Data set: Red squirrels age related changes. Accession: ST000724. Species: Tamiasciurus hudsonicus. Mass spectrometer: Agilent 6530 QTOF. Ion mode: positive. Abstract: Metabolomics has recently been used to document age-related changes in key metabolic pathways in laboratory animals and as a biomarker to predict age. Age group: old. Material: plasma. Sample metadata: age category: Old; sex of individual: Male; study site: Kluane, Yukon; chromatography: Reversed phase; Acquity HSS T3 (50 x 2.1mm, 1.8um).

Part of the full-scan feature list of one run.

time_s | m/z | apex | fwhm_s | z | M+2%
513 | 211.133 | 4.5e3 | 5 | - | -
516 | 176.071 | 7.3e3 | 5 | - | -
518 | 773.231 | 3.4e3 | 8 | - | -
518 | 182.565 | 1.8e4 | 8 | 2 | -
518 | 483.123 | 3.0e3 | 8 | - | -
519 | 280.158 | 4.2e3 | 7 | - | -
519 | 272.089 | 4.1e3 | 5 | - | -
519 | 232.098 | 3.4e3 | 6 | - | -
519 | 473.115 | 3.0e3 | 8 | - | -
519 | 539.193 | 1.7e4 | 5 | 2 | -
519 | 386.636 | 7.2e3 | 6 | 2 | -
519 | 611.233 | 6.7e3 | 4 | 1 | -
519 | 301.145 | 6.7e3 | 6 | 1 | 10
519 | 254.081 | 4.6e3 | 6 | - | -
519 | 885.335 | 3.9e3 | 4 | 2 | -
519 | 407.180 | 3.7e3 | 5 | - | -
519 | 367.132 | 3.1e3 | 4 | - | -
520 | 299.165 | 1.1e4 | 6 | 1 | -
520 | 385.108 | 7.3e3 | 5 | - | -
520 | 347.150 | 6.1e3 | 5 | 1 | -
520 | 431.103 | 5.0e3 | 9 | - | -
520 | 747.210 | 3.9e3 | 6 | 1 | -
520 | 737.256 | 3.8e3 | 6 | 1 | 36
520 | 221.132 | 3.2e3 | 6 | - | -
520 | 366.126 | 1.7e4 | 6 | 2 | -
520 | 297.150 | 6.0e3 | 6 | 1 | -
520 | 203.079 | 5.6e3 | 9 | - | -
520 | 885.830 | 4.3e3 | 5 | 2 | -
520 | 237.127 | 4.1e3 | 6 | 1 | -
521 | 639.309 | 3.9e3 | 5 | 2 | -
521 | 199.095 | 3.4e3 | 7 | - | -
521 | 234.079 | 9.1e3 | 10 | 2 | -
521 | 447.076 | 3.2e3 | 10 | - | -
522 | 427.091 | 6.0e3 | 8 | - | -
522 | 212.086 | 4.7e3 | 7 | 2 | -
522 | 213.565 | 3.4e3 | 9 | 2 | -
522 | 399.162 | 2.8e3 | 8 | - | -
523 | 211.100 | 5.6e3 | 10 | - | -
523 | 213.111 | 2.8e3 | 9 | - | -
524 | 229.142 | 4.3e3 | 5 | - | -
524 | 247.154 | 8.7e3 | 4 | - | -
524 | 574.206 | 7.2e3 | 5 | 1 | -
525 | 225.111 | 8.1e3 | 6 | 1 | -
527 | 223.095 | 6.8e3 | 6 | - | -
528 | 118.086 | 3.8e3 | 426 | - | -
528 | 335.093 | 3.0e3 | 7 | - | -
529 | 313.112 | 3.6e3 | 5 | - | -
529 | 132.102 | 2.9e3 | 103 | 1 | -
530 | 559.180 | 3.3e3 | 5 | 1 | -
532 | 432.281 | 1.8e4 | 4 | 1 | 5
532 | 415.255 | 1.3e4 | 4 | 1 | -
532 | 289.116 | 3.1e3 | 3 | - | -
533 | 237.106 | 1.1e4 | 7 | - | -
534 | 238.108 | 6.4e3 | 6 | - | -
534 | 241.105 | 5.4e3 | 8 | - | -
535 | 269.172 | 1.0e4 | 4 | 1 | -
535 | 167.143 | 2.9e3 | 4 | - | -
540 | 186.109 | 3.0e3 | 5 | - | -
542 | 181.084 | 4.1e3 | 9 | - | -
542 | 289.175 | 2.8e3 | 5 | 1 | -
544 | 143.107 | 1.6e4 | 5 | 1 | -
544 | 125.097 | 1.4e4 | 5 | - | -
544 | 388.235 | 8.4e3 | 5 | - | -
544 | 269.145 | 2.9e3 | 5 | - | -
544 | 285.150 | 1.4e4 | 5 | 1 | -
544 | 241.157 | 6.5e3 | 3 | 1 | -
544 | 97.102 | 6.1e3 | 5 | 1 | -
544 | 719.304 | 4.1e3 | 4 | 1 | 17
545 | 366.192 | 1.2e4 | 5 | 1 | -
545 | 349.166 | 3.3e3 | 5 | - | -
545 | 235.088 | 5.4e3 | 5 | - | -
546 | 413.123 | 3.3e3 | 3 | - | -
550 | 251.125 | 3.8e3 | 6 | - | -
551 | 192.066 | 3.6e3 | 6 | - | -
553 | 97.969 | 3.7e3 | 67 | - | -
556 | 184.995 | 3.0e3 | 5 | - | -
557 | 294.138 | 3.7e3 | 6 | - | -
557 | 116.029 | 3.0e3 | 69 | - | -
560 | 319.227 | 5.5e3 | 5 | 1 | -
561 | 553.263 | 7.9e3 | 6 | 1 | 9
562 | 167.013 | 3.5e3 | 66 | - | -
563 | 166.075 | 1.0e4 | 5 | 2 | -
563 | 331.141 | 9.6e3 | 5 | 1 | -
565 | 753.348 | 3.6e3 | 4 | 2 | -
567 | 269.139 | 2.9e3 | 6 | - | -
567 | 311.082 | 3.5e3 | 5 | 1 | -
567 | 269.136 | 3.0e3 | 5 | 1 | -
569 | 143.960 | 2.9e3 | 65 | - | -
571 | 239.127 | 6.7e3 | 6 | 1 | -
571 | 281.098 | 5.1e3 | 6 | 1 | -
571 | 553.263 | 6.8e3 | 5 | 1 | -
571 | 319.227 | 3.9e3 | 5 | 1 | -
571 | 199.133 | 3.3e3 | 5 | - | -
572 | 181.085 | 9.0e3 | 7 | 1 | -
572 | 99.081 | 3.5e3 | 6 | - | -
572 | 199.131 | 2.9e3 | 5 | - | -
573 | 225.111 | 5.7e3 | 6 | - | -
574 | 393.116 | 4.4e3 | 5 | 1 | -
575 | 476.308 | 1.5e4 | 4 | 1 | -
575 | 459.281 | 1.1e4 | 4 | 1 | 7
576 | 184.993 | 3.1e3 | 26 | - | -
576 | 223.135 | 3.0e3 | 5 | - | -
576 | 245.120 | 3.0e3 | 5 | 1 | -
577 | 126.978 | 5.0e3 | 63 | - | -
577 | 158.999 | 4.2e3 | 65 | - | -
578 | 195.102 | 3.5e3 | 4 | 1 | -
579 | 237.111 | 4.3e3 | 6 | - | -
579 | 169.087 | 4.2e3 | 5 | - | -
580 | 195.106 | 3.1e3 | 3 | - | -
580 | 209.080 | 1.2e4 | 5 | - | -
581 | 795.873 | 1.5e4 | 4 | 2 | -
581 | 182.985 | 5.7e3 | 67 | 1 | -
581 | 538.247 | 3.8e3 | 4 | 3 | -
581 | 530.918 | 3.3e3 | 5 | 3 | -
581 | 269.172 | 1.0e4 | 6 | 1 | -
582 | 225.144 | 3.3e3 | 5 | - | -
582 | 128.144 | 4.3e3 | 5 | - | -
584 | 504.561 | 7.7e3 | 5 | 3 | -
584 | 509.884 | 5.9e3 | 5 | 3 | -
584 | 756.338 | 5.4e3 | 4 | 2 | -
584 | 497.235 | 5.3e3 | 6 | 3 | -
584 | 423.127 | 5.8e3 | 5 | 1 | -
584 | 515.180 | 4.1e3 | 4 | - | -
584 | 142.965 | 3.5e3 | 66 | - | -
585 | 299.129 | 4.1e3 | 5 | - | -
586 | 186.088 | 3.2e3 | 5 | - | -
586 | 213.110 | 2.8e3 | 6 | - | -
587 | 126.973 | 4.8e3 | 4 | - | -
588 | 203.064 | 1.4e4 | 6 | - | -
588 | 253.114 | 4.1e3 | 6 | - | -
588 | 142.963 | 3.4e3 | 4 | - | -
589 | 215.136 | 4.0e3 | 10 | 1 | -
592 | 227.127 | 3.5e3 | 5 | - | -
592 | 241.105 | 6.6e3 | 6 | 1 | -
592 | 155.109 | 3.0e3 | 7 | - | -
592 | 219.109 | 2.8e3 | 6 | - | -
593 | 155.106 | 3.7e3 | 9 | - | -
596 | 195.100 | 4.4e3 | 5 | - | -
596 | 210.111 | 3.8e3 | 5 | - | -
597 | 565.282 | 3.0e3 | 5 | 1 | -
600 | 348.212 | 3.3e3 | 6 | 1 | 10
602 | 140.143 | 5.6e3 | 5 | - | -
605 | 199.129 | 7.0e3 | 5 | - | -
605 | 831.695 | 2.8e3 | 5 | 3 | -
607 | 313.198 | 1.1e4 | 4 | 1 | -
607 | 537.269 | 3.3e3 | 5 | - | -
608 | 557.164 | 4.4e3 | 5 | - | -
608 | 359.151 | 3.3e3 | 5 | - | -
608 | 564.310 | 4.9e3 | 5 | 1 | -
609 | 547.215 | 3.1e3 | 7 | - | -
610 | 539.282 | 7.5e3 | 5 | 1 | -
610 | 463.270 | 4.1e3 | 7 | 1 | -
611 | 235.095 | 3.4e3 | 5 | - | -
612 | 213.111 | 3.4e3 | 5 | - | -
613 | 184.992 | 3.0e3 | 43 | - | -
613 | 520.334 | 1.2e4 | 4 | 1 | 6
613 | 503.306 | 9.2e3 | 4 | 1 | -
614 | 89.060 | 6.6e3 | 5 | 1 | -
614 | 101.097 | 2.8e3 | 5 | - | -
615 | 107.071 | 1.3e4 | 5 | - | -
616 | 207.159 | 3.5e3 | 6 | - | -
617 | 203.110 | 1.2e4 | 5 | 1 | -
619 | 244.095 | 3.0e3 | 6 | - | -
622 | 630.813 | 6.5e3 | 4 | 2 | -
623 | 463.271 | 5.4e3 | 5 | 1 | -
623 | 313.199 | 5.1e3 | 4 | 1 | -
623 | 229.142 | 1.6e4 | 5 | 1 | 4
623 | 207.159 | 4.2e3 | 5 | - | -
623 | 287.235 | 2.8e3 | 4 | - | -
623 | 269.226 | 2.8e3 | 3 | - | -
624 | 539.284 | 1.2e4 | 5 | 1 | 8
625 | 267.123 | 9.4e3 | 5 | 1 | -
626 | 227.128 | 3.1e3 | 5 | - | -
627 | 401.123 | 4.6e3 | 5 | 1 | -
627 | 143.960 | 3.9e3 | 42 | - | -
629 | 357.215 | 6.2e3 | 9 | - | -
630 | 269.138 | 3.9e3 | 5 | - | -
632 | 609.309 | 4.1e3 | 5 | 1 | -
632 | 229.141 | 1.3e4 | 5 | 1 | -
633 | 207.157 | 4.2e3 | 4 | - | -
633 | 207.100 | 3.4e3 | 6 | - | -
634 | 285.133 | 4.7e3 | 5 | - | -
637 | 190.087 | 7.2e3 | 6 | 1 | -
637 | 341.219 | 1.3e4 | 7 | 1 | -
638 | 187.133 | 3.8e3 | 5 | - | -
639 | 188.130 | 3.2e3 | 5 | - | -
639 | 210.111 | 3.1e3 | 7 | - | -
639 | 169.122 | 7.5e3 | 6 | - | -
639 | 263.054 | 4.4e3 | 5 | - | -
640 | 260.023 | 2.8e3 | 6 | - | -
642 | 295.153 | 7.7e3 | 5 | - | -
642 | 492.187 | 1.6e4 | 5 | 1 | 8
642 | 281.120 | 5.7e3 | 3 | 1 | -
642 | 273.169 | 4.4e3 | 7 | 1 | -
643 | 257.058 | 5.0e3 | 5 | 2 | -
643 | 630.258 | 3.4e3 | 5 | 1 | -
644 | 184.994 | 3.0e3 | 4 | - | -
646 | 342.229 | 4.1e3 | 5 | - | -
646 | 549.232 | 2.7e3 | 5 | 1 | -
647 | 219.103 | 2.8e3 | 5 | - | -
